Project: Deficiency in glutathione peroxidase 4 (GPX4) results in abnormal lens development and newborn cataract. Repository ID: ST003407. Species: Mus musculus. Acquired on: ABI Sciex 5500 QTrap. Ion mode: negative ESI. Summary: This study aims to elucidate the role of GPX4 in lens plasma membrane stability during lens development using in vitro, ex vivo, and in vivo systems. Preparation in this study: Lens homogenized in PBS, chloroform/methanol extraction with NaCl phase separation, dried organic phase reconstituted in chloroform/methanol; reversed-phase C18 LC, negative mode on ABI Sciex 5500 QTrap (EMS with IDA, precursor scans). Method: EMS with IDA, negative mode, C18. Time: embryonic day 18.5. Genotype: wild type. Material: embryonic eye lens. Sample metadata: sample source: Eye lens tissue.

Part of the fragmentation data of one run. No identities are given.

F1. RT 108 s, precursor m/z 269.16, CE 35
1. 118.32  531
2. 162.42  333
3. 180.37  791
4. 188.62  687
5. 206.42  957
6. 206.81  344
7. 224.36  271
8. 228.40  999
9. 248.41  656
10. 250.57  260

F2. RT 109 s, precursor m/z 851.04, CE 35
1. 320.59  923
2. 362.16  509
3. 410.30  415
4. 418.56  679
5. 433.62  452
6. 474.32  490
7. 546.59  415
8. 606.70  999
9. 638.82  452
10. 666.70  434

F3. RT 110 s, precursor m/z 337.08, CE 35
1. 118.33  235
2. 186.06  272
3. 212.28  220
4. 232.22  191
5. 232.66  154
6. 248.20  103
7. 252.51  110
8. 256.28  162
9. 276.33  118
10. 316.39  999

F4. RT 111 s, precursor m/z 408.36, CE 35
1. 197.27  595
2. 206.82  510
3. 234.37  871
4. 236.53  617
5. 304.61  383
6. 328.51  595
7. 344.10  383
8. 361.64  553
9. 364.64  489
10. 408.39  999

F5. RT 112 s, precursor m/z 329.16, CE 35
1. 112.29  297
2. 170.38  201
3. 204.38  262
4. 224.35  278
5. 248.29  204
6. 260.38  216
7. 268.30  320
8. 288.41  355
9. 308.41  999
10. 310.53  381

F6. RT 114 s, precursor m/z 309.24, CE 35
1. 135.10  278
2. 152.62  300
3. 204.26  999
4. 204.90  377
5. 220.40  622
6. 224.39  710
7. 228.47  544
8. 248.47  411
9. 268.26  344
10. 288.50  633

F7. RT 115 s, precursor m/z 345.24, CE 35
1. 124.32  129
2. 170.40  178
3. 171.39  986
4. 238.43  962
5. 240.44  172
6. 264.56  123
7. 284.31  649
8. 298.50  496
9. 304.50  999
10. 324.47  742

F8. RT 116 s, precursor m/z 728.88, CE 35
1. 316.39  391
2. 342.52  513
3. 374.37  432
4. 458.45  472
5. 504.38  607
6. 522.51  446
7. 524.55  999
8. 628.50  446
9. 708.72  486
10. 728.75  904

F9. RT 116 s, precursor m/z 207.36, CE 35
1. 118.31  114
2. 146.75  99
3. 155.33  77
4. 162.33  198
5. 163.21  46
6. 166.52  118
7. 171.53  999
8. 178.34  65
9. 186.23  167
10. 207.41  105

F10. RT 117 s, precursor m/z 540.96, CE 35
1. 306.32  222
2. 332.41  234
3. 346.39  245
4. 396.47  216
5. 400.74  345
6. 414.41  240
7. 416.44  327
8. 440.41  257
9. 460.42  327
10. 540.58  999

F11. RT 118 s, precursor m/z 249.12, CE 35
1. 160.49  500
2. 180.52  999
3. 182.35  714
4. 206.35  357
5. 208.29  928
6. 228.35  963
7. 249.26  607

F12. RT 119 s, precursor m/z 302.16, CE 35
1. 128.37  245
2. 152.37  372
3. 165.34  448
4. 167.38  250
5. 197.49  87
6. 241.36  999
7. 257.58  85
8. 261.31  130
9. 281.29  99
10. 302.42  122
